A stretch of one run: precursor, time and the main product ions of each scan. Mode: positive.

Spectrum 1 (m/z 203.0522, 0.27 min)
#m/z RelativeIntensity
203.051 100
201.061 32
144.104 24
187.107 13
173.028 13
124.135 10
192.050 10
138.037 9
148.024 9
97.028 9
174.047 9
163.036 8
183.050 8
116.067 8
192.087 8
132.035 7
153.043 7
158.086 7
199.021 7
156.043 7
159.039 7
128.068 6
184.093 6
81.060 6
100.025 6
161.030 6
160.041 5
186.025 5
144.048 4
132.962 4

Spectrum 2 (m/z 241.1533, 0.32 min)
#m/z RelativeIntensity
241.154 100
175.039 14
131.048 9
189.051 6
226.043 5
227.068 5
126.067 5
197.092 5
201.019 5
176.963 5
192.977 5
204.994 5
212.968 4
174.967 4
200.948 4
196.096 4
143.048 4
154.079 4
177.135 4
182.945 4
192.998 4
234.987 4
190.011 4
199.023 3
201.050 3
209.906 3
142.937 3
149.066 3
215.046 3
85.028 3
169.042 3
172.086 3
210.033 3
213.165 3
210.137 2
141.911 2

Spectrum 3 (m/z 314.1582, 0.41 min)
#m/z RelativeIntensity
121.066 100
149.059 33
124.042 19
294.917 17
91.041 17
309.993 15
246.902 15
253.977 15
291.899 14
105.033 14
152.102 14
114.911 13
190.069 12
241.929 12
280.920 12
189.978 11
259.016 11
263.915 11
275.053 10
292.897 10
296.913 10
267.051 10
273.890 10
309.911 10
126.971 9
312.131 9
146.016 9
194.100 9
157.015 8
161.015 8
197.003 8
233.989 8
240.995 8
268.930 8
215.017 8
298.931 8

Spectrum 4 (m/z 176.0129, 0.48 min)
#m/z RelativeIntensity
156.959 100
120.002 46
106.991 45
168.201 39
149.999 36
154.954 34
97.967 31
124.999 31
176.016 30
140.957 29
134.963 28
147.091 24
154.048 16
156.941 14

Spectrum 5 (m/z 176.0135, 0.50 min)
#m/z RelativeIntensity
158.004 100
176.015 64
156.960 63
120.008 49
106.989 42
124.999 39
133.015 39
163.029 33
87.991 29
150.014 28
131.035 26

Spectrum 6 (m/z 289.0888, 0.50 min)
#m/z RelativeIntensity
127.034 100
203.053 94
200.085 78
234.947 55
185.043 49
187.110 49
141.011 47
210.880 47
285.983 42
186.982 39
81.032 38
251.065 35
263.066 34
95.895 32
202.048 32
272.124 31
186.927 30
237.923 30
241.967 30
243.102 30
268.928 30
221.956 29
230.091 29
245.029 29
229.090 26
264.947 26
201.973 25
115.002 23
168.057 23
228.885 23
245.935 22
175.037 21
133.009 19
204.942 19
266.915 18

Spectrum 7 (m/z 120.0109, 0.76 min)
#m/z RelativeIntensity
120.012 100
115.004 21
96.997 7
78.986 7
78.974 5

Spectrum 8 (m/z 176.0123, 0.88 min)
#m/z RelativeIntensity
156.962 100
153.953 59
158.960 57
154.059 46
151.935 34
135.940 26

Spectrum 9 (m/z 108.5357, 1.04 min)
#m/z RelativeIntensity
96.011 100
87.006 29
98.029 24
105.013 21

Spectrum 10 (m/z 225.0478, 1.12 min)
#m/z RelativeIntensity
159.969 100
141.959 69
184.968 65
195.017 32
214.037 31
159.026 27
220.025 27
105.033 25
146.060 24
225.046 24
207.980 23
148.007 22
172.994 22
147.060 21
182.984 20
194.034 20
215.027 19
127.037 18
116.954 17
175.981 17
176.035 16
179.985 16
203.995 16
98.974 15
137.060 15
190.047 15
161.970 14
209.099 14
222.010 14
211.089 13
139.967 12
191.999 10
174.977 10
177.969 10
123.115 9

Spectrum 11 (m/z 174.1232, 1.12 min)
#m/z RelativeIntensity
174.124 100
150.012 17
141.044 10
170.031 9
158.003 9
133.984 8
138.969 7
86.058 6
132.001 6
118.065 5
132.103 5
134.051 5
157.046 5
158.973 5
133.106 5
115.076 5
157.089 4
169.950 4
87.042 3
84.078 3
149.982 3

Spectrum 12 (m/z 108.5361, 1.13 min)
#m/z RelativeIntensity
96.011 100
87.005 63
78.003 49
81.068 41
80.992 17

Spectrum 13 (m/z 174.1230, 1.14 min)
#m/z RelativeIntensity
174.122 100
150.015 19
115.074 18
87.048 17
132.103 8
152.031 7
145.002 7
142.984 7
149.934 7
152.997 6
134.946 6
167.970 6
131.053 6
151.935 5
134.978 5
136.072 5
126.989 5
156.959 5
132.004 4
132.957 4
157.092 4
128.078 4

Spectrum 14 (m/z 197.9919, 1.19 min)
#m/z RelativeIntensity
174.973 100
193.986 11
192.981 10
142.965 10
176.014 10
152.051 7
197.994 7
107.047 6
132.981 6
156.956 4
125.001 3

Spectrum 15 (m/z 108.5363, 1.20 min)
#m/z RelativeIntensity
98.513 100
87.007 15
86.506 7
96.009 7
86.006 6
97.510 4
98.292 4

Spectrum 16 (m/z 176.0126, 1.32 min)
#m/z RelativeIntensity
89.043 100
156.961 100
117.029 95
116.961 83
173.981 71
158.964 64
98.060 60
140.964 60
150.010 60
149.010 57
78.018 55
157.990 50
158.016 48
145.024 45

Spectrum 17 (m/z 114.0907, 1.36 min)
#m/z RelativeIntensity
114.092 100
90.953 16

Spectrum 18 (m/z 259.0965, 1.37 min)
#m/z RelativeIntensity
259.097 100
252.954 22
229.049 20
189.056 11
86.096 9
202.025 9
234.946 9
132.103 7
172.965 7
172.928 7
243.104 7
161.062 6
253.955 6
217.043 5
133.983 5
157.099 5
145.076 5
235.938 5
144.056 5
205.058 4
239.007 4
231.069 4
237.024 4
189.008 4
193.005 4
241.093 4
241.958 4
244.074 4
255.041 4
131.047 4
169.070 4
206.062 4
227.066 3
248.991 3
137.057 3
228.070 3

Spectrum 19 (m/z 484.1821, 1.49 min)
#m/z RelativeIntensity
352.139 100
484.184 42
190.084 30
464.884 14
177.056 11
388.079 11
191.090 11
420.132 10
412.064 9
186.112 9
219.175 8
277.072 8
304.129 8
308.118 8
413.762 8
214.060 8
263.031 8
304.223 8
404.124 8
375.142 7
405.008 7
289.076 7
417.838 7
434.466 7
454.888 7
455.128 7
459.042 7
93.073 7
175.041 7
323.660 7
371.055 7
453.653 7
234.119 7
268.978 7
390.033 7
399.774 7

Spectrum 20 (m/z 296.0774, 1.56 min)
#m/z RelativeIntensity
163.039 100
273.064 60
203.021 14
219.015 13
161.010 11
264.057 11
98.975 10
255.016 8
291.015 7
131.002 7
255.050 6
110.976 6
146.995 5
189.005 5
202.016 5
105.034 5
279.018 5
283.074 5
191.023 4
205.051 4
212.096 4
243.013 4
237.012 4
285.073 4
112.990 4
294.037 4
162.025 3
213.043 3
129.027 3
171.032 3
258.003 3
124.993 3
170.018 3
197.008 3
253.054 3

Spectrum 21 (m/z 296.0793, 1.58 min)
#m/z RelativeIntensity
163.039 100
273.063 63
291.040 21
201.005 11
219.022 11
112.990 10
237.009 9
105.032 9
164.044 9
203.021 8
258.027 8
161.013 8
177.007 7
264.059 6
288.153 6
99.049 5
238.033 5
284.801 5
147.023 5
285.082 5
291.008 5
121.032 5
156.023 5
159.039 5
274.059 5
282.077 5
110.976 5
131.007 5
186.022 4
264.116 4
113.993 4
158.998 4
167.070 4
160.036 4
233.035 4
181.026 4

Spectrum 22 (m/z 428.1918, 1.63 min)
#m/z RelativeIntensity
428.188 100
121.066 29
152.109 24
127.041 15
121.039 12
258.097 10
133.046 9
187.062 9
333.104 9
311.867 8
359.205 8
262.125 8
364.101 8
222.970 7
312.093 7
293.102 7
252.980 7
129.056 6
248.942 6
248.987 6
382.977 6
410.813 6
218.151 6
153.108 6
122.070 6
314.130 6
384.951 6
400.001 6
129.021 5
383.052 5
426.086 5
364.187 5
364.839 5
407.084 5
407.822 5
163.045 5

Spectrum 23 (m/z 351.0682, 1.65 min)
#m/z RelativeIntensity
351.067 100
193.047 22
349.170 20
322.724 16
334.997 15
309.012 14
121.061 14
206.988 13
245.101 13
290.943 13
331.039 12
203.962 11
223.045 11
349.102 11
233.023 11
332.912 11
91.055 10
124.035 10
301.066 10
306.941 10
119.047 10
152.056 10
257.046 10
318.979 9
205.152 8
231.091 8
257.024 8
288.118 8
329.892 7
349.133 7
287.125 7
347.100 7
237.001 6
332.119 6

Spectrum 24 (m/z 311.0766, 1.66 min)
#m/z RelativeIntensity
279.063 100
193.048 30
91.055 22
288.070 17
309.025 10
297.075 10
219.018 7
237.028 6
110.978 6
194.053 5
85.026 5
133.028 5
149.060 5
280.068 5
161.012 5
270.059 5
134.983 4
255.040 4
270.005 4
290.952 4
206.026 4
255.013 4
163.037 4
251.992 4
285.028 4
256.953 3
129.017 3
215.036 3
221.028 3
239.202 3
287.070 3

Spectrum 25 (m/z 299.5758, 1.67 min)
#m/z RelativeIntensity
279.062 100
193.048 29
205.014 14
176.022 13
219.024 13
85.026 11
231.107 11
158.971 11
285.031 11
249.078 9
212.985 8
292.080 8
140.985 7
226.046 7
112.990 7
169.007 7
271.067 7
206.206 7
223.062 7
97.028 6
206.031 6
267.008 6
288.067 6
240.961 6
297.038 6
145.052 6
213.982 6
225.220 6
237.037 6
281.061 6
177.016 5
217.013 5
283.255 5
297.068 5
129.053 5
174.965 5

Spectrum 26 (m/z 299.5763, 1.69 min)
#m/z RelativeIntensity
279.061 100
193.050 76
280.063 19
297.071 19
110.972 12
189.012 11
194.048 11
161.010 10
192.043 10
173.018 10
189.224 10
281.056 10
288.075 10
200.989 10
198.973 9
251.984 9
99.040 9
112.989 9
219.001 9
241.124 9
85.026 9
234.999 9
184.013 8
250.967 8
267.979 8
248.946 8
268.945 8
270.051 8
279.021 8
206.035 7
124.989 7
270.009 7
288.963 7
137.058 7
181.027 7
230.995 7

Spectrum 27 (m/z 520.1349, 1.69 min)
#m/z RelativeIntensity
193.049 100
520.136 97
355.100 18
331.101 16
215.032 15
279.061 8
194.052 8
237.028 7
203.024 7
424.111 6
285.028 6
501.160 6
219.019 6
97.028 5
85.029 4
356.100 4
332.110 4
377.078 4
335.045 4
133.025 3
251.987 3
327.039 3
321.027 3
158.992 3

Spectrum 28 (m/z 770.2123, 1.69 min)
#m/z RelativeIntensity
520.133 100
770.210 46
520.633 23
270.062 19
411.060 18
193.051 18
524.150 18
523.148 17
379.055 12
521.132 11
130.055 11
653.689 10
97.028 10
486.045 10
237.020 9
539.119 9
248.048 9
424.112 9
461.918 9
195.053 9
456.123 9
545.957 9
352.090 8
527.914 8
335.058 8
423.126 8
441.182 8
715.574 8
520.588 8
630.112 8
638.419 8
322.105 8
383.070 8
97.003 7
384.081 7
449.442 7

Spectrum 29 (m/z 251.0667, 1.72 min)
#m/z RelativeIntensity
134.042 100
91.054 36
251.063 36
221.070 16
234.939 13
179.057 13
234.085 13
96.047 12
158.973 12
244.968 12
191.028 11
204.805 11
88.037 11
167.986 9
216.970 9
225.044 9
135.936 8
247.961 8
228.950 8
116.035 7
157.008 7
208.938 7
237.027 7
138.982 7
121.063 6
177.091 6
233.087 6
122.072 6
198.930 6
206.005 4

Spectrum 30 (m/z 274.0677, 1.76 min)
#m/z RelativeIntensity
274.065 100
234.950 65
252.965 43
257.972 25
263.732 17
136.006 15
193.039 15
243.913 15
229.081 14
231.052 13
152.041 12
142.068 10
156.025 10
258.966 10
207.047 10
221.102 10
235.038 10
109.025 10
180.953 10
192.041 10
234.924 10
225.048 9
266.971 9
131.108 9
156.974 9
220.027 9
227.964 9
204.010 8
217.044 8
255.067 8
146.106 8
264.088 8
216.935 7
174.933 6
269.033 6
255.032 6

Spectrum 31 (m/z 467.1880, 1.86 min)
#m/z RelativeIntensity
289.052 100
271.120 92
85.028 48
315.112 47
115.041 43
291.064 34
173.009 33
446.895 31
357.142 30
429.113 30
95.089 27
273.116 27
121.029 25
202.009 25
124.086 25
137.058 25
308.057 25
257.012 24
145.061 23
152.102 23
235.104 23
345.823 23
180.109 22
279.044 22
293.145 22
370.069 22
405.969 22
415.135 22
201.090 21
271.048 21
279.094 21
326.857 21
426.282 21
443.128 20
450.151 20
98.958 19

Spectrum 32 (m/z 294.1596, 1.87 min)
#m/z RelativeIntensity
294.159 100
121.118 9
155.121 9
144.083 8
277.895 8
137.054 7
105.018 6
153.071 6
260.048 6
271.019 6
195.018 6
217.053 6
275.028 6
286.073 6
91.053 6
122.052 6
254.947 6
208.060 5
239.044 5
252.070 5
121.104 5
151.088 5
175.087 5
231.076 5
269.923 5
270.952 5
105.069 4
152.952 4
202.036 4
241.026 4

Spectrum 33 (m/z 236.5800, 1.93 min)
#m/z RelativeIntensity
187.040 100
234.944 92
183.053 62
201.065 54
228.054 52
177.051 45
230.093 44
159.020 41
184.972 35
219.177 34
226.001 33
147.084 32
212.972 32
175.036 31
186.106 31
188.043 31
123.042 29
166.128 29
221.015 29
205.050 28
128.058 26
126.022 25
159.044 25
188.977 25
107.083 24
169.066 24
213.979 22
105.029 21
171.078 21
215.069 21
129.024 20
159.067 20
224.084 20

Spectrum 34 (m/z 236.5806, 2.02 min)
#m/z RelativeIntensity
127.037 100
175.041 88
185.101 88
234.947 88
173.055 53
225.050 53
168.053 47
193.044 42
177.006 41
186.104 41
165.118 40
199.078 40
221.952 40
184.039 37
186.043 37
117.997 36
216.070 35
198.041 33
214.059 32
161.008 31
175.109 31
190.085 28
126.025 27
155.083 26
230.953 26
95.057 24
187.106 24
212.960 24
203.071 21
157.913 18

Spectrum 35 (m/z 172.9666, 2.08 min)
#m/z RelativeIntensity
150.014 100
133.984 22
154.981 19
122.019 18
151.024 16
170.041 15
149.944 14
158.023 12
84.962 12
88.021 12
115.961 10
156.975 9

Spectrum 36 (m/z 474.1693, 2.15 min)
#m/z RelativeIntensity
430.179 100
474.169 96
185.097 78
127.032 35
431.185 34
203.069 32
186.103 15
230.096 11
126.026 9
432.176 8
177.054 6
415.099 4
245.079 4
371.101 4
121.066 4

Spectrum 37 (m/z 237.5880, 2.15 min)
#m/z RelativeIntensity
203.069 100
127.032 50
230.095 41
175.039 29
186.104 23
204.071 17
187.041 11
227.065 6
231.095 6
211.076 5
213.920 5
185.100 5
183.076 5
156.091 4
212.082 4
125.018 4
129.027 4
234.986 3
226.064 3
219.181 3

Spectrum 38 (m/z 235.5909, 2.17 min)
#m/z RelativeIntensity
230.094 100
211.075 94
203.070 84
224.101 47
185.099 46
186.105 38
127.030 33
229.088 29
121.030 26
226.057 23
204.072 22
183.079 20
126.021 19
199.072 15
187.039 13
156.062 13
227.069 13
215.062 12
213.801 12
234.078 11
85.029 11
223.092 11
148.056 10
157.014 10
199.147 10
214.094 10
232.053 10
153.003 9
206.056 9
177.000 8
204.952 8
216.900 8
124.003 8
198.112 8
219.017 8
83.049 8

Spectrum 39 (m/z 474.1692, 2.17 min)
#m/z RelativeIntensity
430.182 100
185.097 73
474.167 46
127.035 28
123.118 24
430.103 20
167.068 16
186.105 16
472.151 15
335.147 15
143.029 14
225.143 13
257.066 12
369.105 12
387.213 11
175.038 10
261.908 10
431.179 10
336.127 10
397.094 10
458.185 10
231.113 9
429.179 9
126.025 9
407.097 9
211.180 9
309.097 9
431.059 9
167.111 8
432.185 8
233.080 8
204.088 7
219.011 7
226.158 7
345.892 7
159.086 7

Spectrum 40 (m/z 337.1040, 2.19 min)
#m/z RelativeIntensity
337.104 100
312.925 11
308.912 8
294.916 7
206.083 7
317.138 6
145.046 5
276.907 5
294.896 5
121.024 4
295.046 4
298.834 4
289.051 4
331.210 4
256.101 4
270.911 4
296.973 4
194.905 4
228.056 4
271.208 4
299.088 4
291.001 3
313.044 3
258.897 3
290.941 3
255.940 3
325.974 3

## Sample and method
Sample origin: Citrus sinensis
Instrument: maXis 4G
Preparation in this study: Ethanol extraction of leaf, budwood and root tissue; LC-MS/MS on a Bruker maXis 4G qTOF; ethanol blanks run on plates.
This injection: strain: Parson Brown scion; extract: ethanol; disease rating: 3; material: Roots; setting: orchard grove; genotype: rootstock Sour Orange; health: Sick
Study: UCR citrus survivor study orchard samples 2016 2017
